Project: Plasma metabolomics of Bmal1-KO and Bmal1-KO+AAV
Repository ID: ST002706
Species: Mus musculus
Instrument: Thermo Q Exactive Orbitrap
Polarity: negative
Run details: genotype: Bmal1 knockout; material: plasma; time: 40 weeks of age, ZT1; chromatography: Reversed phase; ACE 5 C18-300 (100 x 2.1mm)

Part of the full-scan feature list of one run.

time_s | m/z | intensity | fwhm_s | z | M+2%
94 | 439.108 | 1.5e5 | 3 | 1 | -
94 | 356.079 | 1.1e5 | 4 | 1 | -
94 | 301.021 | 2.5e5 | 4 | 1 | 34
94 | 487.131 | 1.1e5 | 2 | 1 | -
95 | 355.075 | 6.9e5 | 4 | - | -
95 | 153.030 | 6.4e5 | 4 | - | -
95 | 311.049 | 5.5e5 | 3 | 1 | -
95 | 91.028 | 2.2e5 | 3 | - | -
95 | 227.103 | 5.5e5 | 4 | 1 | -
95 | 229.046 | 1.7e5 | 7 | - | -
95 | 218.982 | 2.6e5 | 23 | - | -
95 | 134.047 | 1.1e5 | 3 | - | -
96 | 223.075 | 1.9e5 | 3 | 1 | 5
97 | 316.114 | 1.4e5 | 4 | 1 | -
97 | 224.999 | 1.6e5 | 24 | - | -
98 | 91.028 | 1.7e5 | 2 | - | -
98 | 259.043 | 1.9e5 | 3 | 1 | -
98 | 169.012 | 1.5e5 | 3 | - | -
98 | 206.049 | 1.3e5 | 4 | - | -
98 | 215.018 | 1.3e5 | 3 | - | -
99 | 206.972 | 1.3e5 | 5 | - | -
99 | 160.842 | 2.0e5 | 4 | - | -
99 | 162.839 | 2.0e5 | 4 | - | -
100 | 111.009 | 2.1e5 | 4 | - | -
100 | 254.114 | 1.4e5 | 3 | 1 | -
100 | 112.016 | 5.2e5 | 4 | - | -
100 | 135.012 | 3.6e5 | 3 | 1 | 7
100 | 249.013 | 1.8e5 | 7 | 1 | -
100 | 183.041 | 4.4e5 | 7 | 1 | -
100 | 191.009 | 1.1e5 | 4 | - | -
101 | 227.031 | 4.5e5 | 7 | - | -
101 | 245.064 | 4.1e5 | 4 | 1 | -
101 | 227.059 | 1.0e5 | 3 | - | -
101 | 166.014 | 1.5e5 | 5 | 1 | -
101 | 251.077 | 1.3e5 | 4 | - | -
101 | 160.061 | 4.2e5 | 5 | 1 | -
102 | 139.051 | 2.9e5 | 7 | 1 | -
102 | 217.083 | 4.3e5 | 4 | 1 | -
103 | 212.065 | 1.5e5 | 3 | - | -
103 | 231.015 | 1.2e5 | 4 | - | -
